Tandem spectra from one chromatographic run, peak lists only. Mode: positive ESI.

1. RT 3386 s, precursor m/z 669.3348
652.3810: 923 / 651.5938: 187 / 340.0074: 347 /
295.3021: 1000 / 277.2990: 119

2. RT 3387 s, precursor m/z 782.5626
723.4957: 66 / 599.5021: 335 / 577.5202: 278 /
185.0773: 41 / 184.0738: 1000 / 146.9822: 570

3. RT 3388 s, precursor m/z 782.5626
723.5370: 1000 / 599.5918: 188 / 184.0096: 101

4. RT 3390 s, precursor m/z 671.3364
654.2200: 1000 / 652.5577: 53 / 342.0735: 175 /
341.0578: 105 / 340.0705: 109 / 297.3387: 279 /
296.3128: 153 / 295.2787: 721 / 266.2848: 49

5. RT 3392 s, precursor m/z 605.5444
531.5591: 122 / 530.6483: 180 / 323.2861: 69 /
322.2832: 221 / 321.2593: 221 / 267.1837: 220 /
266.2356: 833 / 265.2344: 1000 / 248.2160: 160 /
247.2004: 192 / 163.0666: 50 / 151.0587: 70 /
149.0112: 76 / 134.9962: 106

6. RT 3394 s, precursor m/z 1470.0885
1470.0677: 50 / 762.7418: 95 / 761.8779: 69 /
744.8136: 271 / 744.0409: 87 / 735.8523: 155 /
726.6915: 263 / 721.2778: 131 / 710.5786: 77 /
603.7078: 1000 / 579.8081: 66 / 512.2735: 94 /
388.3537: 57 / 364.3553: 203

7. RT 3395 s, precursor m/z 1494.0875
1435.2216: 78 / 943.8176: 89 / 775.7799: 116 /
774.7095: 96 / 762.6630: 120 / 761.7018: 382 /
760.7073: 1000 / 748.7623: 98 / 747.6278: 71 /
746.6408: 73 / 734.6718: 955 / 733.7778: 511 /
732.6682: 446 / 603.7470: 82

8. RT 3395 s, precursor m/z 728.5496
710.6248: 242 / 587.6193: 64 / 366.2839: 414 /
365.2951: 1000 / 364.3382: 872 / 363.3705: 167

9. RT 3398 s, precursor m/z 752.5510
734.6534: 445 / 611.6395: 623 / 394.3352: 528 /
393.3521: 1000 / 392.3837: 680 / 390.3285: 110 /
389.3553: 134 / 388.3453: 184 / 366.3095: 225 /
365.3193: 477 / 364.3091: 379 / 361.3297: 169 /
360.3120: 264 / 359.2968: 152

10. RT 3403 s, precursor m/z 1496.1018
945.7886: 98 / 926.9524: 83 / 790.8604: 140 /
775.7212: 123 / 762.6410: 483 / 761.7152: 1000 /
760.6509: 367 / 750.6937: 85 / 748.6853: 267 /
747.9758: 75 / 736.6866: 352 / 735.7279: 842 /
734.7019: 561 / 733.7507: 109

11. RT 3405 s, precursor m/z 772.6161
729.5845: 632 / 649.7251: 53 / 631.6163: 181 /
186.0094: 63 / 184.9917: 228 / 184.0226: 1000

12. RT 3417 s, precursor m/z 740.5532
722.6548: 141 / 681.5619: 1000 / 599.6519: 82 /
380.3246: 269 / 379.3316: 523 / 378.3356: 372 /
363.3387: 84 / 362.3428: 132 / 361.3148: 81

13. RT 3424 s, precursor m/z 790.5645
649.5179: 146 / 627.5347: 42 / 341.3055: 68 /
186.0780: 190 / 185.0772: 262 / 184.0737: 1000 /
164.0086: 126 / 125.0000: 65 / 120.9663: 147

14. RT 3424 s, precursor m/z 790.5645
747.6003: 189 / 649.6420: 201 / 605.6666: 1000 /
184.0442: 89

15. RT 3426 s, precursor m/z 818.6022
775.6754: 52 / 774.6063: 49 / 759.6164: 529 /
758.6368: 76 / 677.6368: 91 / 633.6650: 448 /
550.4153: 167 / 183.9914: 1000

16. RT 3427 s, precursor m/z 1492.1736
1434.1450: 62 / 958.6648: 51 / 957.6411: 90 /
901.6570: 59 / 789.6149: 89 / 788.6267: 125 /
775.6310: 605 / 774.6285: 1000 / 733.6396: 74 /
732.6287: 118 / 719.6014: 549 / 718.6042: 930

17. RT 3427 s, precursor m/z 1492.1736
1433.1727: 54 / 957.7098: 82 / 901.8204: 42 /
788.6805: 149 / 774.6517: 1000 / 732.6742: 124 /
718.6461: 842

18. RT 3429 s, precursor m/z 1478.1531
1420.1556: 72 / 944.7800: 48 / 943.7195: 84 /
901.7372: 45 / 775.7112: 65 / 774.6805: 137 /
761.6763: 633 / 760.6785: 1000 / 759.8417: 63 /
744.7021: 43 / 733.7681: 85 / 732.7135: 114 /
719.6587: 498 / 718.6710: 941

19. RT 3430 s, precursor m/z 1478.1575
1419.1766: 64 / 943.7274: 89 / 901.7673: 43 /
774.7092: 149 / 760.6746: 1000 / 759.8563: 108 /
758.6366: 66 / 744.6860: 70 / 734.6385: 57 /
732.6498: 130 / 718.6508: 931

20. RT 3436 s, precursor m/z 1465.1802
1406.2893: 64 / 928.8207: 77 / 927.7523: 73 /
759.7334: 89 / 758.7440: 117 / 746.7162: 92 /
745.7096: 521 / 744.7104: 687 / 735.7397: 70 /
734.7496: 122 / 721.7173: 618 / 720.7405: 1000 /
719.8247: 146 / 718.7032: 74

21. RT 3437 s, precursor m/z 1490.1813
928.7512: 75 / 927.7728: 52 / 759.7614: 133 /
758.7137: 124 / 746.6859: 293 / 745.7038: 1000 /
744.7097: 876

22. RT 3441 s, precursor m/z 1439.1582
903.7061: 82 / 734.6823: 137 / 722.6426: 51 /
721.6381: 254 / 720.6802: 1000 / 719.8188: 223 /
718.6743: 151

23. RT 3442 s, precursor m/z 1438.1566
1379.1521: 48 / 903.7166: 54 / 901.6600: 93 /
734.6465: 99 / 732.6297: 136 / 720.6402: 1000 /
719.6694: 194 / 718.6290: 755

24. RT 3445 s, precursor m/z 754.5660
736.6441: 349 / 735.6339: 68 / 711.6838: 57 /
695.5615: 69 / 613.6597: 132 / 391.3348: 357 /
390.3290: 452 / 389.3475: 231 / 366.2755: 471 /
365.2827: 1000 / 364.2900: 771

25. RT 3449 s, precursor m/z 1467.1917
1408.2971: 98 / 929.7908: 80 / 904.8127: 66 /
761.7394: 88 / 760.8304: 126 / 747.7469: 589 /
746.7375: 889 / 745.7390: 225 / 744.7239: 103 /
735.7581: 119 / 734.7424: 131 / 722.7231: 244 /
721.7128: 817 / 720.7050: 1000

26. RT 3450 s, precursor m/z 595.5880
577.7551: 209 / 577.0553: 58 / 537.6252: 661 /
355.1035: 1000 / 221.0852: 41

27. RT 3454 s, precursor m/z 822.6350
763.5535: 564 / 639.5691: 133 / 184.9606: 98 /
183.9941: 1000

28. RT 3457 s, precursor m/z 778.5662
760.6143: 441 / 759.6343: 108 / 394.3055: 454 /
393.3048: 1000 / 392.3181: 708 / 390.2759: 729 /
389.3370: 259 / 387.2891: 185 / 386.2877: 303 /
385.2635: 175

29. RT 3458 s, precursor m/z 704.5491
686.6441: 412 / 685.6568: 76 / 392.3396: 63 /
391.3107: 91 / 390.2605: 60 / 366.2760: 573 /
365.2734: 1000 / 364.2860: 739 / 341.3127: 162 /
340.3165: 256 / 339.3093: 173 / 183.9879: 55

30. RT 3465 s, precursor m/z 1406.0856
927.0237: 236 / 926.0474: 212 / 924.7266: 73 /
704.7432: 239 / 703.6268: 1000 / 702.6139: 490 /
685.5894: 53 / 563.6342: 46 / 562.6913: 132 /
561.6436: 67 / 365.4191: 256 / 364.3480: 448 /
340.3540: 151 / 339.3135: 142

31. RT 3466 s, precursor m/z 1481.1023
1481.0834: 375 / 1421.3013: 82 / 929.8607: 63 /
761.8107: 604 / 760.7362: 564 / 749.9273: 98 /
748.8873: 219 / 747.7393: 715 / 746.6877: 1000 /
735.6727: 308 / 734.7382: 409 / 733.5851: 298 /
721.7253: 538 / 720.6718: 805

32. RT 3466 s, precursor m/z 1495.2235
931.8362: 77 / 930.8521: 67 / 762.7332: 131 /
761.7574: 156 / 760.7328: 70 / 749.6900: 177 /
748.7053: 694 / 747.7266: 1000 / 746.7122: 456

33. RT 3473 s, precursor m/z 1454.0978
974.8276: 144 / 952.8496: 67 / 924.8505: 59 /
752.5607: 1000 / 734.6589: 50 / 702.5804: 298 /
611.6630: 93 / 561.5168: 52 / 392.3361: 109 /
389.3437: 77 / 364.2684: 253 / 339.3370: 46

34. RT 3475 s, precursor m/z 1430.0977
950.7760: 371 / 728.5383: 1000 / 710.7306: 55 /
702.5819: 590 / 684.5587: 46 / 587.5698: 153 /
561.5226: 102 / 390.2875: 363 / 364.2526: 204 /
339.2710: 188

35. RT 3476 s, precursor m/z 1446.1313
966.9584: 117 / 744.6172: 1000 / 743.6779: 82 /
718.6946: 72 / 702.6841: 222 / 701.9407: 45 /
603.5885: 966 / 364.2879: 86 / 339.3361: 41

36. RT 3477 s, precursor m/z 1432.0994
952.8582: 328 / 951.8474: 407 / 950.8252: 230 /
730.5685: 540 / 729.6016: 1000 / 728.5662: 988 /
704.6068: 405 / 703.6583: 800 / 702.5233: 481 /
563.6505: 166 / 391.3062: 395 / 390.2120: 702 /
364.2376: 381 / 339.3252: 349

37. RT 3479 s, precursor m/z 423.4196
369.4017: 1000 / 349.3923: 130 / 331.3708: 50

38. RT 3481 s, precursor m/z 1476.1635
1417.3281: 97 / 915.8690: 79 / 869.8521: 127 /
831.6696: 93 / 774.6713: 60 / 772.6989: 88 /
771.3420: 132 / 760.7088: 91 / 758.8838: 196 /
746.9709: 266 / 744.6683: 638 / 732.7053: 1000 /
731.6161: 83 / 730.6359: 153

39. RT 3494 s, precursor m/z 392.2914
392.2938: 620 / 295.3196: 115 / 294.3163: 1000

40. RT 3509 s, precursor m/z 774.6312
731.6028: 493 / 633.6223: 85 / 186.0571: 56 /
185.0381: 174 / 184.0249: 1000

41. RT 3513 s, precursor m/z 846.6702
788.7324: 1000 / 787.6584: 668 / 786.7847: 97 /
705.7028: 66 / 661.7070: 324 / 660.7159: 60 /
659.6727: 51 / 184.0662: 223

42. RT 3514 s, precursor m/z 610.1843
418.9963: 52 / 415.0377: 100 / 400.9857: 149 /
355.0709: 1000 / 299.0625: 144 / 285.0103: 219 /
281.0518: 177 / 266.9996: 96 / 239.0955: 103 /
221.0849: 297 / 149.0452: 140

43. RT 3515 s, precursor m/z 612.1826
402.9835: 203 / 357.0684: 1000 / 356.0712: 459 /
355.0708: 694 / 301.0598: 133 / 299.0622: 160 /
287.0072: 209 / 285.0102: 292 / 283.0489: 146 /
281.0518: 230 / 239.0953: 156 / 223.0813: 145 /
221.0848: 400 / 149.0451: 301

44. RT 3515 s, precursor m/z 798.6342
657.6431: 281 / 656.6877: 128 / 184.9857: 130 /
183.9787: 1000

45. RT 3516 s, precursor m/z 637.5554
619.5992: 228 / 581.2751: 86 / 311.2703: 57 /
307.2918: 1000 / 305.2264: 46 / 289.2892: 52

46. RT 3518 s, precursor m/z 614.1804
404.9823: 133 / 402.9828: 122 / 359.0666: 590 /
358.0685: 472 / 357.0684: 1000 / 356.0716: 267 /
355.0704: 217 / 301.0593: 149 / 287.0071: 217 /
283.0487: 191 / 223.0814: 250 / 222.0855: 122 /
221.0847: 244 / 149.0451: 194

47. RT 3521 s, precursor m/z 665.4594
609.3986: 347 / 608.3969: 59 / 553.3363: 963 /
552.3333: 450 / 551.3293: 45 / 497.2731: 1000 /
496.2702: 759 / 495.2673: 134 / 441.2105: 109 /
440.2071: 129

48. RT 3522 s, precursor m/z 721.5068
663.6241: 55 / 581.6474: 93 / 580.7092: 107 /
185.0558: 183 / 184.0177: 1000

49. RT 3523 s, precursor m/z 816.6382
757.6552: 49 / 186.0224: 108 / 184.9958: 310 /
184.0259: 1000

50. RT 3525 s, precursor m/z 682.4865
668.3618: 68 / 665.6037: 1000 / 664.8854: 358 /
589.8980: 76 / 584.7134: 417 / 537.8083: 134 /
536.6821: 84 / 495.6792: 94 / 442.3736: 147 /
430.5280: 78 / 349.4096: 74 / 311.2554: 197 /
309.3600: 78 / 283.2700: 128

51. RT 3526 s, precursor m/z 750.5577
707.5001: 1000 / 609.5757: 339 / 609.4914: 111 /
608.5621: 93 / 607.5585: 164 / 587.5404: 185 /
439.2249: 72 / 387.2902: 406 / 361.2738: 134 /
186.0782: 246 / 185.0775: 275 / 184.0738: 662 /
164.0087: 502 / 120.9663: 158

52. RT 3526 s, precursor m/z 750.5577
732.5898: 71 / 707.5781: 1000 / 663.4868: 129 /
609.6392: 682 / 608.6455: 458 / 607.6425: 316 /
606.6516: 96 / 392.3168: 126 / 390.3323: 160 /
387.3054: 122 / 364.2631: 263 / 186.0091: 84 /
185.0141: 97 / 184.0019: 274

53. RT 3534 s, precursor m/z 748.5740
607.6265: 1000 / 606.7270: 150 / 605.6719: 84 /
184.0040: 123

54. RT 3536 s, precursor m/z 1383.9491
817.8643: 216 / 816.8221: 1000 / 815.7976: 823 /
814.8641: 533 / 811.9663: 108 / 790.8019: 109 /
774.4269: 55 / 762.7998: 93 / 753.8391: 271 /
663.4510: 114 / 570.0320: 116 / 568.6918: 326 /
506.4146: 181 / 465.4222: 212

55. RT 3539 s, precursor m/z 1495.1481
1495.1390: 1000 / 789.7454: 147 / 788.7610: 119 /
761.8084: 107 / 749.7087: 273 / 748.6598: 408 /
747.7405: 635 / 746.7107: 218 / 735.6577: 102 /
706.6941: 188 / 608.6815: 176 / 607.6835: 610 /
606.5980: 660 / 605.7411: 316

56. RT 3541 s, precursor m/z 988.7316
970.8028: 1000 / 944.9133: 140 / 937.3834: 123 /
924.9908: 196 / 887.5992: 136 / 824.7278: 221 /
816.7820: 166 / 808.7665: 272 / 807.1243: 299 /
690.9918: 223 / 646.7874: 362 / 601.6130: 246 /
280.0961: 124 / 238.1873: 193

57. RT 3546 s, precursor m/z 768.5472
768.5550: 48 / 725.5114: 201 / 709.5168: 222 /
627.5335: 1000 / 605.5522: 926 / 585.5239: 54 /
563.5419: 118 / 441.2392: 78 / 341.3061: 44 /
184.0739: 375 / 164.0088: 885 / 146.9822: 133 /
145.9982: 49 / 120.9664: 458

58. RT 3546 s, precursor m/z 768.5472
725.5603: 1000 / 709.5787: 551 / 708.7076: 44 /
645.6127: 56 / 627.6050: 681 / 605.6304: 42 /
588.6263: 46 / 407.3367: 54 / 406.3120: 52 /
163.9196: 41

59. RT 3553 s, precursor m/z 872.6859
854.6721: 119 / 836.8066: 54 / 814.7904: 1000 /
813.6196: 339 / 812.5692: 150 / 790.6334: 161 /
731.6745: 725 / 687.6859: 816 / 685.7473: 78 /
673.6271: 55 / 661.9205: 89 / 464.3716: 54 /
309.1945: 409 / 183.9893: 73

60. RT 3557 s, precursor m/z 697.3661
680.4377: 586 / 679.7988: 149 / 678.7990: 49 /
340.0891: 273 / 323.3730: 1000 / 305.3722: 181

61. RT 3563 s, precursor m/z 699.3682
682.3445: 1000 / 681.1090: 112 / 342.1007: 143 /
341.1950: 115 / 340.0292: 59 / 324.3260: 321 /
323.3301: 598 / 306.2937: 79 / 305.3644: 72 /
280.3210: 43

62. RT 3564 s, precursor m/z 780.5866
762.6472: 198 / 761.6153: 92 / 721.5726: 210 /
639.6371: 1000 / 421.3641: 106 / 420.3636: 71 /
418.3613: 131 / 394.3084: 227 / 393.3373: 564 /
392.3653: 456 / 390.3299: 150 / 389.3522: 105 /
388.3450: 207 / 387.3355: 116

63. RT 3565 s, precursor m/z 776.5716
733.6804: 1000 / 733.0350: 70 / 653.7189: 70 /
635.7031: 141 / 591.7132: 100 / 414.3582: 92 /
392.3541: 157 / 385.3529: 61 / 184.0353: 307

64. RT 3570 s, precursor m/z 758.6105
699.6091: 42 / 698.6269: 100 / 660.6356: 44 /
659.6382: 50 / 617.7617: 88 / 596.6850: 119 /
504.4031: 57 / 395.3711: 49 / 394.3492: 60 /
393.3578: 56 / 184.0060: 1000

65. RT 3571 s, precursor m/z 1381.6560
1321.1541: 281 / 1067.4009: 75 / 999.8302: 92 /
853.5184: 107 / 815.7614: 1000 / 814.9154: 968 /
802.9308: 144 / 796.6248: 175 / 789.9215: 111 /
755.6318: 82 / 742.5652: 150 / 664.6971: 136 /
566.7174: 183 / 288.1696: 86

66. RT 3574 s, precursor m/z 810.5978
810.6000: 116 / 751.5256: 271 / 627.5331: 866 /
605.5518: 552 / 467.2542: 63 / 184.0738: 534 /
146.9821: 1000

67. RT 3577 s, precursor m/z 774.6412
731.6309: 155 / 633.6675: 180 / 185.0050: 148 /
183.9942: 1000

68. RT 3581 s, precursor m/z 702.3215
684.6353: 125 / 392.3794: 48 / 364.2673: 1000 /
339.3147: 260

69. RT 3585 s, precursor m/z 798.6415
739.5586: 103 / 657.6381: 1000 / 656.6806: 147 /
183.9772: 609

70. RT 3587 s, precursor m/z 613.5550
596.5462: 146 / 595.5895: 451 / 577.5555: 63 /
557.4260: 1000 / 501.4855: 69 / 359.1083: 133 /
358.0513: 528 / 357.0681: 627 / 356.0480: 404 /
355.0663: 202 / 307.2716: 639 / 287.2041: 99 /
269.1998: 93 / 262.2100: 92

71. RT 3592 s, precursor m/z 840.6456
840.6518: 46 / 781.6205: 102 / 655.5948: 630 /
183.9730: 1000

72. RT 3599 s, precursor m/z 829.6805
811.7368: 363 / 786.5992: 91 / 667.7292: 107 /
630.6559: 125 / 183.9772: 1000

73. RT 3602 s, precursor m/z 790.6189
387.2900: 157 / 186.0781: 179 / 185.0773: 217 /
184.0738: 1000

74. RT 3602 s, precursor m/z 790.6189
774.6725: 160 / 733.5997: 81 / 651.6428: 106 /
607.6603: 262 / 606.6942: 57 / 432.3964: 295 /
406.3660: 1000 / 387.3387: 401 / 361.3145: 50 /
185.0223: 54 / 184.0188: 157

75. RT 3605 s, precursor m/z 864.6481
806.6855: 60 / 805.6041: 310 / 804.6566: 69 /
782.6311: 343 / 777.7708: 50 / 681.6615: 69 /
679.6168: 248 / 183.9752: 1000

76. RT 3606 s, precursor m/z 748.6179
607.6307: 577 / 606.6911: 88 / 605.6733: 49 /
385.3684: 53 / 364.2791: 123 / 185.9876: 70 /
184.9780: 210 / 183.9995: 1000

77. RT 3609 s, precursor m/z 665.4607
665.4559: 71 / 609.3992: 475 / 608.3956: 103 /
553.3364: 1000 / 552.3333: 456 / 551.3294: 41 /
497.2735: 161 / 496.2714: 125

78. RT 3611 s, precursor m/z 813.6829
795.8207: 47 / 771.5567: 41 / 754.5712: 99 /
753.6024: 219 / 715.6125: 56 / 629.6600: 47 /
628.5714: 297 / 627.6717: 45 / 207.8587: 52 /
183.9508: 1000

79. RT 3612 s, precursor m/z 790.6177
605.6103: 1000 / 184.9858: 125 / 184.0036: 565

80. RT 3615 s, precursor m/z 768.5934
750.6312: 92 / 725.5466: 89 / 709.5776: 782 /
708.7137: 60 / 670.5180: 47 / 627.5997: 1000 /
432.3375: 79 / 406.3271: 182 / 390.2774: 239 /
379.3250: 79 / 378.2575: 62 / 363.2975: 59 /
183.9917: 71

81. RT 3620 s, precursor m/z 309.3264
309.3847: 6 / 309.3272: 1000

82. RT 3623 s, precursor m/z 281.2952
265.2868: 1000 / 264.2281: 297 / 263.2412: 57 /
247.2017: 490 / 246.1289: 158 / 111.0472: 71

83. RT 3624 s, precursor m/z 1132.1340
1114.9851: 69 / 1113.7130: 84 / 970.7766: 146 /
809.0100: 54 / 762.7677: 456 / 761.8738: 124 /
685.6466: 43 / 652.6848: 41 / 567.7112: 621 /
566.7520: 1000 / 565.6632: 613 / 468.7388: 398 /
310.3488: 120 / 281.2366: 82

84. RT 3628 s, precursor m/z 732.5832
393.2971: 55 / 369.3279: 453 / 368.3251: 667 /
367.3218: 363 / 366.2678: 48 / 365.2656: 102 /
364.2623: 72 / 341.2967: 207 / 340.2936: 342 /
339.2903: 204 / 267.2884: 66 / 266.2851: 50 /
184.0739: 1000 / 95.0855: 57

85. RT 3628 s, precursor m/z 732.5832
714.6922: 451 / 713.7148: 88 / 394.3756: 351 /
393.3779: 663 / 392.3887: 433 / 369.3982: 209 /
368.3901: 332 / 367.3882: 197 / 366.3177: 511 /
365.3428: 1000 / 364.3580: 755 / 340.3467: 160 /
339.3459: 98 / 184.0509: 186

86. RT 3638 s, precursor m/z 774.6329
505.4559: 47 / 184.9852: 199 / 184.0137: 1000

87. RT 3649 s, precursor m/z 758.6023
391.2810: 47 / 369.3279: 180 / 368.3250: 270 /
367.3218: 160 / 341.2965: 88 / 340.2935: 164 /
339.2902: 112 / 184.0738: 1000

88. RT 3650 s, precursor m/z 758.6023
740.6302: 407 / 739.6461: 87 / 617.6185: 242 /
420.3069: 420 / 419.3087: 660 / 418.3227: 430 /
392.2670: 545 / 391.2748: 1000 / 390.2864: 698 /
369.4046: 155 / 368.3287: 261 / 367.3137: 164 /
340.2834: 122 / 183.9716: 384

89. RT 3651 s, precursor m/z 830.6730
813.7549: 279 / 788.6163: 41 / 690.7197: 52 /
632.5707: 44 / 447.3823: 1000 / 446.3881: 927 /
386.2899: 237 / 385.2795: 253 / 184.0042: 674

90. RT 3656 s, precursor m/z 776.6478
652.6448: 219 / 185.9522: 45 / 184.9504: 203 /
184.0266: 1000

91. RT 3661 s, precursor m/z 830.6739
385.2746: 112 / 186.0783: 49 / 185.0773: 175 /
184.0738: 1000

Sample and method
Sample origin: Homo sapiens
Acquired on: LTQ Orbitrap Velos
Study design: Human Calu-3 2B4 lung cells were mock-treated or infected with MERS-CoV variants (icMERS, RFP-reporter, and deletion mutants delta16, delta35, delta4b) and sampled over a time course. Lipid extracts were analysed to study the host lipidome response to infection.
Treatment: mock infection
Method: lipidomics, positive mode
Time: 12 hours
Material: Calu-3 2B4 cells
Data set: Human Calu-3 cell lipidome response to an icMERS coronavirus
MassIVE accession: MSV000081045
